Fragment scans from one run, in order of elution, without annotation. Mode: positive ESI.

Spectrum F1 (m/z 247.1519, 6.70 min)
intense at m/z 124.0611.
moderate at m/z 107.0325 120.0533 148.0633 165.0920.
faint at m/z 83.0278 109.0373 125.0617 154.0504 189.0946.

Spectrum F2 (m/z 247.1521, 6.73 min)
intense at m/z 124.0609.
moderate at m/z 120.0549 148.0636 154.0502 165.0917.
faint at m/z 98.0307 107.0322 125.0643 149.0666 189.0937 217.1154 245.1186.

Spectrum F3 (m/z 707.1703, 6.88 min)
intense at m/z 537.4847 707.1697.
moderate at m/z 194.9843 299.2461 313.2632 327.2797 538.4898.
faint at m/z 81.0390 95.0552 109.0726 115.0585 123.0927 125.1068 137.1088 223.0468 300.2481 311.2477 314.2658 355.0625 356.0632 357.0626 359.0183 361.0178 509.4482 523.4683 535.4680 536.4760 539.4924.

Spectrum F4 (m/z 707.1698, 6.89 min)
intense at m/z 537.4848 707.1697.
moderate at m/z 194.9843 299.2472 313.2638 538.4867.
faint at m/z 85.0696 95.0555 109.0732 111.0910 115.0594 123.0905 137.1096 223.0456 284.9979 299.0510 300.2490 314.2662 327.2797 355.0580 356.0616 357.0604 361.0185 373.0886 407.3559 535.4675 536.4762 539.4937.

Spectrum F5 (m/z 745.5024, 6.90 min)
intense at m/z 194.9839 745.5005.
moderate at m/z 299.2464 419.2113 447.2445 743.4814.
faint at m/z 109.0729 123.0920 176.9714 195.9883 300.2492 313.2646 327.2792 401.2034 420.2097 429.2336 433.2239 448.2509 549.4836 551.5068 552.5005 571.4638 573.4879.

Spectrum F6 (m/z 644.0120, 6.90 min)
intense at m/z 283.2520 523.4657 534.3438 545.4505 644.0132.
moderate at m/z 419.2018.

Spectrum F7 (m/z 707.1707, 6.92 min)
intense at m/z 537.4852 707.1702.
moderate at m/z 194.9842 299.2466 538.4892.
faint at m/z 95.0558 97.0711 109.0736 115.0600 137.1074 223.0484 225.0450 284.9997 299.0494 300.0503 300.2496 301.0475 313.2633 327.2777 355.0638 356.0643 357.0565 358.0603 359.0247 360.0161 361.0179 523.4692 535.4713.

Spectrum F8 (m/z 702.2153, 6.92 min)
intense at m/z 194.9845 223.0469 299.0506 355.0611 356.0631 359.0204.
moderate at m/z 167.0339 225.0276 281.0389 284.9984 285.9958 299.2470 300.0504 301.0512 327.2800 341.0070 357.0594 360.0216 361.0193 371.0930 372.0934 429.0813 430.0813 509.4503.
faint at m/z 73.0138 149.0223 224.0472 297.0694.

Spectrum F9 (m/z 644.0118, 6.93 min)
intense at m/z 283.2528 523.4715 534.3397 545.4522.
moderate at m/z 255.2192 312.2825 546.4571 642.3148.

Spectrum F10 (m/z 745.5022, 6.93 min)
intense at m/z 194.9839 745.5024.
moderate at m/z 419.2112 447.2433 549.4843 743.4875.
faint at m/z 109.0764 176.9718 195.9888 299.2462 327.2830 401.1955 420.2130 429.2313 433.2286 448.2449 550.4839 551.5004 552.5040 571.4672 572.4785 573.4877 727.4835 742.4711.

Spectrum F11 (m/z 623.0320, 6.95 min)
intense at m/z 477.9859 540.0045 558.0153 623.0312.
moderate at m/z 331.9437 351.9520 393.9640 413.9702 415.9669 455.9822 475.9896 541.0075.
faint at m/z 289.9310 290.9151 291.9266 329.9481 353.9470 373.9575 457.9778.

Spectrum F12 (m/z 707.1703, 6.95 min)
intense at m/z 537.4852 707.1706.
moderate at m/z 194.9837 299.2470 313.2643 538.4898.
faint at m/z 95.0552 97.0709 109.0727 115.0584 123.0926 223.0469 225.0435 299.0522 300.0511 300.2503 301.0482 327.2790 355.0613 356.0625 357.0573 358.0567 360.0303 361.0180 431.0895 535.4683 539.4926 704.4617.

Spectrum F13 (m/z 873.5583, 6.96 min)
intense at m/z 873.5596.
faint at m/z 194.9851 198.9585 645.3492 739.4495 753.4851 871.5306.

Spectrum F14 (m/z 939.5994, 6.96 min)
intense at m/z 939.6010.
faint at m/z 198.9545 416.1721 437.1861 523.4641 529.3043 638.3016 639.4313 739.4518 767.4875 873.5583 874.5541 937.5782.

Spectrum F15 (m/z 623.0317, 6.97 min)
intense at m/z 477.9848 540.0032 623.0314.
moderate at m/z 331.9446 393.9631 413.9712 415.9659 455.9833 475.9896 541.0052 558.0148.
faint at m/z 269.9239 289.9304 290.9151 351.9512 353.9465 373.9567 395.9586 457.9784.

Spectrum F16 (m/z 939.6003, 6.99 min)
intense at m/z 939.5988.
faint at m/z 471.2343 524.4799 528.3027 640.4379 661.4303 739.4561 767.4884 768.4843 788.4919 873.5584 874.5596 937.5881.

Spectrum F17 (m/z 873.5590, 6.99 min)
intense at m/z 873.5581.
faint at m/z 194.9845 739.4559 753.4627 754.4618.

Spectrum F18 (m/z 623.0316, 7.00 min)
intense at m/z 477.9851 540.0037 623.0312.
moderate at m/z 289.9313 331.9438 351.9501 393.9639 413.9707 415.9660 455.9813 475.9883 541.0045 558.0145.
faint at m/z 269.9236 290.9148 291.9268 329.9483 333.9393 353.9454 395.9604 457.9775.

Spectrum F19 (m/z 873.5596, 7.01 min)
intense at m/z 873.5592.
faint at m/z 194.9834 369.2562 703.4576 704.4592 739.4557 753.4695.

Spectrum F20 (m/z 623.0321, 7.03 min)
intense at m/z 477.9856 540.0040 623.0313.
moderate at m/z 331.9432 393.9634 413.9697 415.9655 455.9835 475.9891 541.0061 558.0149.
faint at m/z 289.9312 351.9507 457.9778 478.9847.

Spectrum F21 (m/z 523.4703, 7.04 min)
intense at m/z 523.4689.
moderate at m/z 81.0387 85.0695 95.0564 109.0743 111.0895 151.1254 207.1944 283.2479.
faint at m/z 72.0578 123.0868 125.1090 137.1095 299.2469 311.2879.

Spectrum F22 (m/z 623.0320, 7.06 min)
intense at m/z 477.9854 540.0039 623.0312.
moderate at m/z 331.9453 351.9517 393.9633 413.9725 415.9657 455.9831 475.9902 541.0058 558.0148.
faint at m/z 269.9234 289.9323 290.9158 291.9263 353.9472 457.9783 478.9798.

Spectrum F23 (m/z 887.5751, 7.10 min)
intense at m/z 887.5748.
faint at m/z 194.9841 523.4691 717.4722 718.4652 753.4736.

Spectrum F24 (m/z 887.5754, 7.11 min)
intense at m/z 887.5751.
faint at m/z 194.9835 523.4697 717.4681 718.4783.

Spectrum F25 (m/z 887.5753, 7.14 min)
intense at m/z 887.5740.
faint at m/z 194.9840 369.2547 523.4722 717.4692.

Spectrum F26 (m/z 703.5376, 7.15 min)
intense at m/z 145.0266 194.9838 369.2551.
moderate at m/z 84.9967 95.0562 109.0013 109.0741 123.0907 125.1056 127.0134 137.1089 207.1927 225.2048 299.2472 327.2811 370.2573 387.2662 509.4528 537.4866.
faint at m/z 85.0696 96.9982 97.0706 111.0893 151.1253 243.2167 355.0609 510.4530 535.4693.

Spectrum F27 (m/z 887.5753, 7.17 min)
intense at m/z 887.5745.
faint at m/z 194.9842 645.3528 717.4683 718.4698 739.4489.

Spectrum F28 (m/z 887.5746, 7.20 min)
intense at m/z 887.5749.
faint at m/z 194.9838 523.4750 717.4703 718.4771.

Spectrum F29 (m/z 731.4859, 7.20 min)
intense at m/z 194.9842.
moderate at m/z 537.4854 687.4424 731.4850.
faint at m/z 176.9720 195.9887 299.2469 538.4894 559.4696 686.4412.

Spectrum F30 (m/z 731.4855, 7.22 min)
intense at m/z 194.9839.
moderate at m/z 537.4865 731.4852.
faint at m/z 195.9872 538.4898 559.4670 686.4371 687.4434.

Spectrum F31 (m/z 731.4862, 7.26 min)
intense at m/z 194.9841.
moderate at m/z 537.4855 687.4437 731.4869.
faint at m/z 195.9871 538.4875 539.4955 559.4703 686.4365 688.4509.

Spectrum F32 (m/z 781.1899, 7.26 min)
intense at m/z 781.1901.
moderate at m/z 355.0606 356.0618 357.0584.
faint at m/z 73.0128 122.0696 149.0226 223.0495 225.0284 226.0285 283.0359 284.9979 285.9978 286.9969 299.0509 300.0481 301.0490 358.0581 359.0188 360.0187 361.0180 371.0955 372.0913 373.0901 429.0815 431.0833 432.0818 523.4707.

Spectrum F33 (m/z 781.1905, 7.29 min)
intense at m/z 781.1898.
moderate at m/z 355.0622 356.0629 357.0592.
faint at m/z 184.0547 223.0467 224.0495 225.0285 281.0385 284.9977 285.9950 286.9964 299.0504 300.0535 301.0490 341.0143 358.0650 359.0212 360.0233 361.0189 371.0932 372.0932 373.0897 429.0780 430.0812 431.0825 523.4669 725.4336.

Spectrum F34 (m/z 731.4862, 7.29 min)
intense at m/z 194.9840.
moderate at m/z 537.4847 538.4902 687.4429 731.4841.
faint at m/z 176.9713 195.9877 559.4664 686.4359 729.4761.

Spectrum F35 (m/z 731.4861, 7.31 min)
intense at m/z 194.9841.
moderate at m/z 537.4849 687.4443 731.4836.
faint at m/z 176.9723 195.9875 538.4921 559.4658 560.4716 686.4401 688.4489.

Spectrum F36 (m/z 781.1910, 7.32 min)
intense at m/z 781.1885.
moderate at m/z 184.0542 300.0518 355.0612 356.0658 357.0596 359.0178 360.0170 551.3210 605.5506 663.4528.
faint at m/z 105.0432 122.0691 124.0606 194.9821 198.9533 281.0356 283.0358 286.0035 299.0595 358.0582 361.0153 371.0889 372.0908 495.2556 725.4438 778.7627 779.4795.

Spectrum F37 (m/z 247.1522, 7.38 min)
intense at m/z 124.0612.
moderate at m/z 148.0642 165.0915.
faint at m/z 98.0324 107.0331 120.0568 125.0634 149.0674 154.0536 189.0952.

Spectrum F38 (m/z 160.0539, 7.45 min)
intense at m/z 130.0403.
moderate at m/z 115.0277 117.0305 131.0439 132.0570 142.0412 143.0491 160.0529.
faint at m/z 116.0302.

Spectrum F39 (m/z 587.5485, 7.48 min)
intense at m/z 587.5469.
faint at m/z 283.2462 437.1898 438.1869 558.0104 585.2933 585.4238 586.0418.

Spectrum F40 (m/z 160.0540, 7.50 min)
intense at m/z 130.0406 160.0546.
moderate at m/z 115.0271 117.0320 131.0472 132.0555 143.0486 158.0394.
faint at m/z 91.0261 118.0380 140.0274 142.0400 144.0565.

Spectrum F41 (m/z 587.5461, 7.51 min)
intense at m/z 587.5488.
moderate at m/z 437.1893.
faint at m/z 283.2470 438.1848 558.0160 585.4442 585.4794.

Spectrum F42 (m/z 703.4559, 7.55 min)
intense at m/z 194.9844 703.4553.
moderate at m/z 509.4525.
faint at m/z 97.0719 111.0912 137.1105 176.9728 195.9879 285.2280 299.2503 300.2523 327.2852 359.0166 401.2051 407.3560 510.4571 531.4315 535.4672 537.5040 603.5283 700.4342 701.3935 701.5125.

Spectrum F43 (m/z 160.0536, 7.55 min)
intense at m/z 130.0402 160.0539.
moderate at m/z 115.0265 117.0309 132.0565 143.0495.
faint at m/z 105.0425 116.0274 131.0457 144.0535 146.0406.

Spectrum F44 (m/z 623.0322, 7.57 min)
intense at m/z 477.9859 540.0038 558.0154 623.0316.
moderate at m/z 331.9445 393.9636 413.9706 415.9673 455.9840 475.9893 541.0060.
faint at m/z 269.9232 287.9358 289.9323 351.9500 353.9476 373.9561 395.9592 457.9815.

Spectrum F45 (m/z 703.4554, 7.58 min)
intense at m/z 194.9841 703.4544.
moderate at m/z 509.4520.
faint at m/z 115.0589 135.0916 137.0331 163.9864 195.9892 209.0618 223.0436 299.0466 299.2453 313.2715 356.0591 371.0915 510.4572 531.4379 535.4661 537.4907 603.5302 701.3524 701.4031 701.5159.

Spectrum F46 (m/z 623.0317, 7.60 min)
intense at m/z 477.9850 540.0035 623.0305.
moderate at m/z 331.9442 351.9529 393.9630 413.9710 415.9658 455.9828 475.9904 541.0046 558.0155.
faint at m/z 125.9657 289.9311 290.9140 291.9285 353.9471 373.9571 395.9594 457.9799.

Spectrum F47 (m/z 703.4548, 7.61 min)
intense at m/z 194.9841 703.4566.
moderate at m/z 299.2498 509.4542 510.4561.
faint at m/z 95.0579 115.0600 195.9874 284.9981 327.2841 355.0604 531.4432 532.4360 535.4653 645.3609 700.4326 700.6013 701.4215.

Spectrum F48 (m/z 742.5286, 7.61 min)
intense at m/z 194.9835 198.9550 255.2187 283.2507 311.2832 340.3116 739.4487 742.5295.
moderate at m/z 284.2555 312.2860 341.3121 368.3459 419.2127 423.1819 447.2395 618.5385 740.4566.
faint at m/z 176.9711 256.2210 285.2570 299.2442 313.2786 380.3057 401.1990 549.4914 551.4997 552.5078 579.4631.

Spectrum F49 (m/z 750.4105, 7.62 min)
intense at m/z 709.3817 710.3869 711.3786.
moderate at m/z 198.9558 712.3835.
faint at m/z 194.9836 497.2248 579.4590 580.4638 713.3844 750.4025.

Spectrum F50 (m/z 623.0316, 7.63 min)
intense at m/z 477.9857 540.0037 623.0312.
moderate at m/z 331.9443 351.9518 393.9631 413.9715 415.9648 455.9827 475.9894 541.0057 558.0150.
faint at m/z 269.9232 289.9334 329.9466 333.9401 353.9447 457.9799.

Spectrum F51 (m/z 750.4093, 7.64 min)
intense at m/z 709.3825 710.3864 711.3820.
moderate at m/z 198.9570 712.3868.
faint at m/z 283.2477 579.4598 580.4617 713.3879.

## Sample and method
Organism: Micrococcus sp.
Instrument: impact HD
Run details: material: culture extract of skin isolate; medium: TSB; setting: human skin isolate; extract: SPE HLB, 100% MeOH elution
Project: Human Skin Microbiome Isolates
Tags: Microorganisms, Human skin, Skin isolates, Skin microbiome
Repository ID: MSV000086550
